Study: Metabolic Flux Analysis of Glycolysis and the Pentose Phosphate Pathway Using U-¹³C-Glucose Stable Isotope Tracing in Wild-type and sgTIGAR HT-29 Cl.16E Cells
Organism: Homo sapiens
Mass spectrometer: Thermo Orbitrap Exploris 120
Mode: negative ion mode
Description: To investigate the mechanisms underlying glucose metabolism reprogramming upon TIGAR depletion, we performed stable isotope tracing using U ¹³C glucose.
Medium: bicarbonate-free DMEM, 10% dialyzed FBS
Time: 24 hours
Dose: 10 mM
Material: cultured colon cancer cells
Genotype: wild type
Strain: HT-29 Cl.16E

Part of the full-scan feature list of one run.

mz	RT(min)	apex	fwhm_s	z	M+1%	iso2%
506.8883	3.82	7.1e5	8	1	17	43
944.8035	3.82	5.5e5	5	1	24	29
82.7619	3.82	4.9e5	5	-	-	-
201.0710	3.82	3.7e5	6	-	-	-
72.0975	3.82	3.6e5	5	-	-	-
82.9839	3.82	2.3e5	4	-	-	-
93.6484	3.82	2.3e5	5	-	-	-
632.8603	3.82	2.2e5	6	-	-	-
588.8340	3.83	1.2e6	9	-	-	-
454.9175	3.83	9.9e5	6	1	17	-
826.8560	3.83	8.2e5	8	1	23	-
604.8654	3.83	5.8e5	7	1	17	70
984.7388	3.83	2.5e5	5	-	-	-
436.9062	3.83	2.4e5	7	-	-	-
534.8834	3.83	2.2e5	4	-	-	-
882.7650	3.83	1.3e6	8	-	-	-
356.9411	3.83	8.2e5	6	1	10	-
749.8532	3.83	2.8e5	2	1	58	-
453.8964	3.83	2.7e5	5	-	-	-
494.9566	3.83	2.6e5	7	-	-	-
690.8075	3.83	2.3e5	8	-	-	-
1041.7855	3.83	2.1e5	4	-	-	-
156.0059	3.83	1.4e6	1	-	-	-
156.9941	3.83	7.6e5	2	-	-	-
534.9226	3.83	6.0e5	9	-	-	-
338.9691	3.83	5.9e5	11	-	-	-
142.9752	3.83	4.5e5	6	-	-	-
490.8570	3.83	3.3e5	9	-	-	-
396.9794	3.83	2.9e5	8	-	-	-
446.9269	3.83	2.1e5	2	-	-	-
533.9284	3.84	3.3e5	8	-	-	-
312.9325	3.84	2.2e5	5	-	-	-
253.9829	3.84	3.2e5	2	-	-	-
250.9728	3.84	3.1e5	2	-	-	-
299.0025	3.84	2.9e5	10	-	-	-
152.9959	3.85	1.7e6	2	-	-	-
544.9040	3.85	2.2e5	3	-	-	-
449.9369	3.85	2.1e5	2	-	-	-
770.8123	3.86	2.7e5	5	-	-	-
964.7676	3.86	2.5e5	4	-	-	-
157.9942	3.86	2.1e6	2	-	-	-
118.0510	3.87	8.0e5	2	-	-	-
866.7910	3.88	3.1e5	6	1	25	62
670.8372	3.89	4.6e5	8	-	-	-
516.9510	3.89	3.4e5	4	-	-	-
614.9279	3.89	3.3e5	5	1	20	33
712.9049	3.89	2.2e5	5	1	30	-
320.9970	3.89	7.4e5	5	1	12	10
418.9740	3.89	6.2e5	4	1	11	12
116.0717	3.89	5.4e5	18	1	7	-
672.8352	3.89	2.2e5	8	-	-	-
118.0412	3.90	1.4e6	1	-	-	-
768.8141	3.90	4.3e5	7	-	-	-
265.0427	3.90	5.4e5	3	-	-	-
480.1335	3.90	2.5e5	3	-	-	-
92.0345	3.91	2.2e6	8	-	-	-
201.0255	3.91	1.3e6	23	-	-	-
322.1353	3.91	6.6e5	3	-	-	-
89.0429	3.91	6.4e5	3	-	-	-
420.1123	3.91	3.8e5	3	-	-	-
85.0295	3.91	2.8e5	4	-	-	-
216.0279	3.91	2.4e5	4	-	-	-
118.0510	3.91	2.2e6	4	-	-	-
118.0412	3.91	1.5e6	2	-	-	-
167.0657	3.91	1.4e6	3	-	-	-
112.9856	3.91	5.9e5	6	-	-	-
74.0239	3.91	5.2e5	3	-	-	-
223.0283	3.91	4.9e5	19	-	-	-
223.0200	3.91	3.9e5	6	-	-	-
134.0472	3.91	3.9e5	13	-	-	-
161.0455	3.91	3.6e5	3	-	-	-
113.0245	3.91	3.2e5	3	-	-	-
358.1119	3.91	2.4e5	3	-	-	-
405.1709	3.91	2.4e5	2	-	-	-
200.0540	3.91	2.2e5	4	-	-	-
89.0244	3.92	1.1e6	15	-	-	-
203.0231	3.92	2.2e5	31	-	-	-
159.9654	3.92	5.4e5	11	-	-	-
119.0170	3.92	4.9e5	5	-	-	-
235.9737	3.92	2.8e5	6	-	-	-
572.8602	3.92	2.7e5	9	1	19	-
221.0307	3.92	1.2e6	3	1	8	-
83.0251	3.92	2.2e5	10	-	-	-
209.1547	3.93	2.6e5	6	-	-	-
752.8401	3.93	2.2e5	9	-	-	-
242.0435	3.94	5.3e5	3	-	-	-
134.0473	3.94	3.2e5	10	-	-	-
85.0043	3.95	6.4e5	13	-	-	-
654.8633	3.96	2.6e5	8	-	-	-
114.0561	3.97	6.2e5	14	-	-	-
108.0294	3.98	3.1e5	4	-	-	-
209.0771	3.98	2.3e5	2	-	-	-
143.9915	4.01	3.6e5	5	-	-	-
162.9399	4.01	2.7e5	9	-	-	-
112.9856	4.01	3.8e5	4	-	-	-
154.9474	4.01	3.5e5	9	-	-	-
105.0193	4.01	3.4e5	6	-	-	-
118.0510	4.02	1.0e6	4	-	-	-
154.0623	4.02	4.5e5	1	-	-	-
116.9725	4.02	3.4e5	5	-	-	-
143.9915	4.02	3.4e5	2	-	-	-
203.0285	4.02	3.1e5	8	-	-	-
112.9856	4.03	4.4e5	2	-	-	-
158.9391	4.03	2.3e5	5	-	-	-
172.9579	4.03	2.2e5	10	-	-	-
118.0510	4.04	1.1e6	2	-	-	-
154.0623	4.04	9.1e5	2	-	-	-
231.0025	4.04	6.1e5	3	1	7	9
215.0286	4.05	1.7e6	4	1	5	-
228.0280	4.05	4.9e5	3	-	-	-
212.0540	4.05	1.2e6	3	1	8	-
77.0155	4.05	7.9e5	2	-	-	-
283.0912	4.05	7.1e5	2	1	15	-
299.0651	4.05	4.5e5	2	1	10	8
188.0096	4.05	3.2e5	3	-	-	-
271.0912	4.05	2.7e5	3	1	11	-
135.0299	4.06	1.4e6	2	-	-	-
124.0074	4.07	3.4e5	1	-	-	-
143.9914	4.07	3.8e5	3	-	-	-
305.0231	4.07	2.1e5	12	-	-	-
116.9725	4.08	3.4e5	3	-	-	-
135.0299	4.08	1.8e6	1	-	-	-
77.0155	4.08	1.2e6	2	-	-	-
156.9909	4.08	8.6e5	2	-	-	-
167.0210	4.08	7.9e5	1	-	-	-
138.0400	4.09	3.8e5	3	-	-	-
146.9660	4.09	6.4e5	7	-	-	-
167.0211	4.10	1.2e6	1	1	6	-
224.0209	4.10	1.1e6	2	-	-	-
308.0663	4.10	2.1e5	2	-	-	-
220.0075	4.10	2.1e5	3	-	-	-
79.9573	4.10	5.6e5	1	-	-	-
224.9589	4.10	4.7e5	2	-	-	-
286.0400	4.11	1.2e6	2	-	-	-
134.0472	4.11	3.0e5	4	-	-	-
112.9225	4.11	2.8e5	8	-	-	-
302.0139	4.11	2.4e5	2	-	-	-
221.9659	4.11	3.7e5	3	-	-	-
194.9059	4.11	2.6e5	5	-	-	-
90.0552	4.11	1.0e6	2	-	-	-
596.9451	4.11	5.4e5	2	1	13	30
743.9419	4.11	2.6e5	2	-	-	-
612.9190	4.11	2.1e5	2	-	-	-
92.0345	4.12	1.9e6	2	-	-	-
112.9856	4.12	6.2e5	6	-	-	-
168.9893	4.12	4.5e5	18	-	-	-
89.0519	4.12	4.3e5	4	-	-	-
141.0476	4.12	3.2e5	3	-	-	-
574.9634	4.12	2.6e5	2	-	-	-
87.0451	4.12	2.5e5	4	-	-	-
118.9926	4.12	2.5e5	15	-	-	-
449.9486	4.12	2.4e5	2	-	-	-
433.9746	4.12	6.9e5	2	-	-	-
105.0194	4.12	5.4e5	4	-	-	-
558.9892	4.13	6.7e5	2	1	12	27
411.9925	4.13	4.4e5	2	-	-	-
374.0367	4.13	4.0e5	2	-	-	-
787.0363	4.13	2.7e5	2	-	-	-
749.0807	4.13	2.6e5	1	-	-	-
809.0186	4.13	2.3e5	2	-	-	-
624.0664	4.13	2.3e5	2	-	-	-
815.0731	4.13	2.2e5	2	-	-	-
293.1758	4.13	2.1e5	3	-	-	-
249.0220	4.13	2.1e6	2	1	7	9
134.8947	4.13	1.5e6	2	-	-	-
121.0328	4.13	8.3e5	4	-	-	-
499.0513	4.13	7.6e5	2	-	-	-
521.0333	4.13	6.7e5	2	-	-	-
537.0073	4.13	6.0e5	2	-	-	-
136.8917	4.13	5.4e5	2	-	-	-
133.0143	4.13	4.4e5	2	-	-	-
117.0194	4.13	3.1e5	3	-	-	-
630.1209	4.13	3.1e5	2	-	-	-
205.9221	4.13	2.4e5	2	-	-	-
755.1355	4.13	2.3e5	2	-	-	-
135.8949	4.13	2.3e5	2	-	-	-
505.1063	4.13	2.3e5	2	-	-	-
233.0622	4.13	2.1e5	2	-	-	-
125.0068	4.14	1.2e6	2	-	-	-
75.0088	4.14	1.1e6	3	-	-	-
138.0400	4.14	1.0e6	3	-	-	-
130.0874	4.14	7.7e5	12	-	-	-
116.9286	4.14	6.0e5	8	-	-	-
125.0045	4.14	5.8e5	2	-	-	-
108.0294	4.14	4.6e5	4	-	-	-
396.0186	4.14	3.6e5	2	-	-	-
543.0152	4.14	3.5e5	2	-	-	-
93.0547	4.14	3.3e5	2	-	-	-
106.9808	4.14	2.7e5	2	-	-	-
771.0627	4.14	2.6e5	2	-	-	-
298.1296	4.14	2.4e5	3	-	-	-
115.0037	4.14	2.1e5	2	-	-	-
418.0006	4.14	1.0e6	2	-	-	-
580.9712	4.14	6.4e5	3	1	14	37
293.0328	4.14	5.2e5	3	-	-	-
253.1446	4.14	3.3e5	3	-	-	-
587.0260	4.14	2.9e5	2	-	-	-
92.0475	4.14	2.8e5	3	-	-	-
440.0293	4.14	2.7e5	2	-	-	-
385.1308	4.15	1.6e6	1	-	-	-
442.1331	4.15	8.6e5	1	-	-	-
564.9972	4.15	6.2e5	1	-	-	-
424.0552	4.15	4.8e5	1	-	-	-
571.0520	4.15	4.4e5	1	-	-	-
727.9679	4.15	3.1e5	3	-	-	-
155.0463	4.15	2.6e5	2	-	-	-
734.0231	4.15	2.4e5	1	-	-	-
286.0399	4.15	1.8e6	1	-	-	-
72.0091	4.15	1.2e6	1	-	-	-
89.0244	4.15	1.2e6	6	-	-	-
358.1118	4.15	1.1e6	1	-	-	-
446.1466	4.15	1.1e6	1	-	-	-
112.0517	4.15	6.2e5	10	-	-	-
149.0455	4.15	5.3e5	1	-	-	-
181.9660	4.15	3.8e5	1	-	-	-
210.9807	4.15	3.8e5	1	-	-	-
282.0263	4.15	2.9e5	1	-	-	-
322.1350	4.15	1.7e6	1	-	-	-
283.1133	4.15	1.5e6	1	-	-	-
280.0831	4.15	1.1e6	1	-	-	-
235.0367	4.15	5.5e5	1	-	-	-
119.0169	4.15	4.9e5	1	-	-	-
113.0242	4.15	4.9e5	1	-	-	-
161.0454	4.15	4.1e5	1	-	-	-
241.0915	4.15	3.4e5	1	-	-	-
89.0428	4.15	3.4e5	1	-	-	-
724.1091	4.16	2.1e6	1	-	-	-
396.0967	4.16	1.9e6	1	-	-	-
170.0434	4.16	1.5e6	1	-	-	-
704.0840	4.16	2.1e6	1	-	-	-
370.0166	4.16	2.0e6	1	-	-	-
458.0745	4.16	1.9e6	2	-	-	-
616.0249	4.16	1.8e6	2	-	-	-
376.0714	4.16	1.5e6	1	-	-	-
698.0286	4.16	1.4e6	1	-	-	-
993.0837	4.16	1.3e6	1	-	-	-
288.0135	4.16	9.6e5	1	-	-	-
294.0685	4.16	7.1e5	1	-	-	-
403.0000	4.16	5.4e5	1	-	-	-
118.9695	4.17	1.2e6	5	-	-	-
345.0156	4.17	9.5e5	1	-	-	-
99.0064	4.17	3.2e5	2	-	-	-
364.9787	4.17	1.2e6	8	-	-	-
198.9755	4.17	1.1e6	6	-	-	-
423.0972	4.18	1.9e6	2	-	-	-
701.0227	4.18	1.6e6	6	-	-	-
387.0399	4.18	1.6e6	9	-	-	-
833.1124	4.18	1.5e6	2	-	-	-
341.0942	4.18	1.5e6	2	-	-	-
610.9878	4.18	1.3e6	3	-	-	-
528.9845	4.18	1.2e6	4	-	-	-
1032.0685	4.18	1.1e6	2	-	-	-
86.0089	4.18	7.5e5	2	-	-	-
650.0120	4.18	7.0e5	2	-	-	-
632.0519	4.18	6.1e5	2	-	-	-
260.0881	4.18	5.2e5	3	-	-	-
305.0326	4.18	1.8e6	12	-	-	-
455.0136	4.18	1.4e6	3	-	-	-
176.0096	4.18	1.1e6	3	-	-	-
949.5632	4.18	1.0e6	2	-	-	-
76.8974	4.18	9.9e5	3	-	-	-
282.9757	4.18	9.8e5	6	-	-	-
915.1152	4.18	6.5e5	2	-	-	-
606.8532	4.19	8.3e5	2	-	-	-
909.0649	4.19	6.6e5	2	-	-	-
178.7604	4.19	5.2e5	1	-	-	-
990.5656	4.19	1.5e6	3	-	-	-
215.0649	4.19	9.8e5	2	-	-	-
468.0446	4.19	8.0e5	2	-	-	-
76.2560	4.19	6.7e5	2	-	-	-
269.7155	4.19	5.5e5	4	-	-	-
373.0105	4.20	1.6e6	3	-	-	-
291.0074	4.20	1.4e6	4	-	-	-
127.0013	4.20	1.4e6	7	-	-	-
1031.5671	4.20	1.2e6	2	-	-	-
209.0044	4.20	9.5e5	3	-	-	-
96.7570	4.20	7.3e5	2	-	-	-
308.0308	4.20	7.2e5	7	-	-	-
537.0168	4.20	1.8e6	3	-	-	-
920.5473	4.20	2.1e6	7	-	-	-
97.6723	4.21	2.1e6	9	-	-	-
1003.0512	4.21	2.1e6	7	-	-	-
619.0194	4.21	1.8e6	6	-	-	-
606.8605	4.21	1.2e6	6	-	-	-
446.9818	4.21	1.2e6	2	-	-	-
76.2560	4.21	9.9e5	3	-	-	-
783.0257	4.21	8.2e5	8	-	-	-
106.7838	4.21	1.6e6	7	-	-	-
124.0016	4.21	1.0e6	11	-	-	-
118.0491	4.21	9.2e5	3	-	-	-
854.9990	4.21	8.2e5	4	-	-	-
137.7590	4.21	6.7e5	4	-	-	-
203.0740	4.22	1.1e6	8	-	-	-
216.0180	4.22	8.2e5	2	-	-	-
882.0526	4.22	8.0e5	4	-	-	-
692.9906	4.22	7.6e5	3	-	-	-
158.2599	4.22	6.3e5	6	-	-	-
117.2580	4.22	6.3e5	9	-	-	-
97.7837	4.22	5.8e5	7	-	-	-
79.5607	4.22	2.1e6	10	-	-	-
718.0462	4.22	2.0e6	10	-	-	-
554.0400	4.22	1.9e6	10	-	-	-
1043.5509	4.22	1.0e6	2	-	-	-
772.9969	4.23	1.4e6	5	-	-	-
427.0188	4.23	9.6e5	4	-	-	-
921.0485	4.23	9.4e5	6	-	-	-
973.5293	4.24	1.6e6	4	-	-	-
657.9999	4.24	9.5e5	14	-	-	-
964.0553	4.24	6.5e5	5	-	-	-
446.9816	4.25	6.1e5	4	-	-	-
223.0272	4.25	1.1e6	2	-	-	-
305.0075	4.25	1.0e6	5	-	-	-
88.6722	4.25	9.7e5	9	-	-	-
387.0033	4.25	8.9e5	5	-	-	-
891.0246	4.26	1.4e6	7	-	-	-
850.0235	4.26	9.8e5	3	-	-	-
178.7610	4.26	5.1e5	2	-	-	-
715.0056	4.26	9.3e5	2	-	-	-
879.5459	4.26	7.7e5	4	-	-	-
137.7590	4.26	6.4e5	3	-	-	-
537.0668	4.26	5.7e5	2	-	-	-
305.0132	4.27	2.0e6	8	-	-	-
202.0742	4.27	8.5e5	2	-	-	-
974.0302	4.27	6.2e5	7	-	-	-
387.0129	4.27	2.0e6	12	-	-	-
822.0060	4.27	1.3e6	14	-	-	-
509.0216	4.28	1.7e6	13	-	-	-
427.0187	4.28	1.2e6	11	-	-	-
715.0792	4.29	1.2e6	4	-	-	-
838.0428	4.29	7.6e5	2	-	-	-
882.0522	4.29	6.2e5	4	-	-	-
137.7586	4.29	6.0e5	3	-	-	-
70.4491	4.29	1.8e6	2	-	-	-
891.5265	4.29	8.2e5	7	-	-	-
973.0278	4.29	2.0e6	9	-	-	-
800.0494	4.29	1.0e6	10	-	-	-
1043.5520	4.30	9.9e5	6	-	-	-
698.0232	4.30	5.6e5	4	-	-	-
846.0397	4.30	1.2e6	2	-	-	-
987.0131	4.30	5.1e5	5	-	-	-
928.0426	4.31	8.2e5	2	-	-	-
606.8488	4.31	4.9e5	4	-	-	-
904.0088	4.31	1.5e6	12	-	-	-
932.5281	4.31	1.3e6	2	-	-	-
70.4491	4.32	1.5e6	3	-	-	-
272.0187	4.32	1.2e6	3	-	-	-
308.0308	4.32	4.5e5	3	-	-	-
534.0172	4.32	3.9e5	1	-	-	-
961.0014	4.32	5.3e5	2	-	-	-
879.5464	4.32	4.9e5	2	-	-	-
1045.0547	4.32	4.5e5	3	-	-	-
158.2600	4.32	3.6e5	4	-	-	-
345.0154	4.33	1.3e6	8	-	-	-
823.0080	4.33	6.1e5	4	-	-	-
850.5247	4.33	5.7e5	2	-	-	-
96.7570	4.33	5.2e5	4	-	-	-
202.0744	4.33	4.8e5	3	-	-	-
636.0097	4.33	4.7e5	4	-	-	-
328.9845	4.33	4.4e5	8	-	-	-
1026.5113	4.34	1.2e6	3	-	-	-
933.0294	4.34	8.0e5	2	-	-	-
633.0085	4.34	7.5e5	4	-	-	-
387.0042	4.34	6.0e5	2	-	-	-
447.0667	4.34	5.7e5	5	-	-	-
529.0698	4.34	5.3e5	6	-	-	-
203.0741	4.34	4.9e5	3	-	-	-
201.0710	4.34	1.9e6	4	-	-	-
944.0068	4.34	1.2e6	5	-	-	-
173.0536	4.34	4.2e5	4	-	-	-
485.0033	4.34	1.1e6	12	-	-	-
895.0181	4.34	9.2e5	13	-	-	-
990.0217	4.34	3.3e5	4	-	-	-
986.0114	4.35	1.5e6	14	-	-	-
813.0153	4.35	1.3e6	14	-	-	-
1026.0095	4.35	1.1e6	5	-	-	-
591.0246	4.35	8.7e5	11	-	-	-
510.0251	4.35	3.1e5	6	-	-	-
307.9977	4.35	7.5e5	2	-	-	-
249.1198	4.35	4.1e5	3	-	-	-
241.0929	4.35	3.1e5	2	-	-	-
985.5103	4.36	6.6e5	7	-	-	-
862.5054	4.36	5.1e5	5	-	-	-
305.0385	4.36	4.6e5	2	-	-	-
945.0104	4.36	3.4e5	3	-	-	-
446.9815	4.36	3.2e5	3	-	-	-
181.0288	4.36	3.0e5	2	-	-	-
977.2551	4.36	2.6e5	2	-	-	-
606.8649	4.36	2.5e5	2	-	-	-
410.9872	4.37	1.3e6	18	-	-	-
732.0157	4.37	5.0e5	6	-	-	-
365.0635	4.37	3.6e5	3	-	-	-
905.0107	4.37	3.3e5	3	-	-	-
567.0063	4.37	2.0e6	14	1	26	-
918.9794	4.37	4.3e5	6	-	-	-
821.5039	4.38	6.2e5	2	-	-	-
423.1121	4.38	4.4e5	3	-	-	-
820.0632	4.38	3.1e5	2	-	-	-
492.9903	4.38	1.5e6	13	-	-	-
944.5083	4.38	8.0e5	3	-	-	-
263.0125	4.38	6.2e5	4	-	-	-
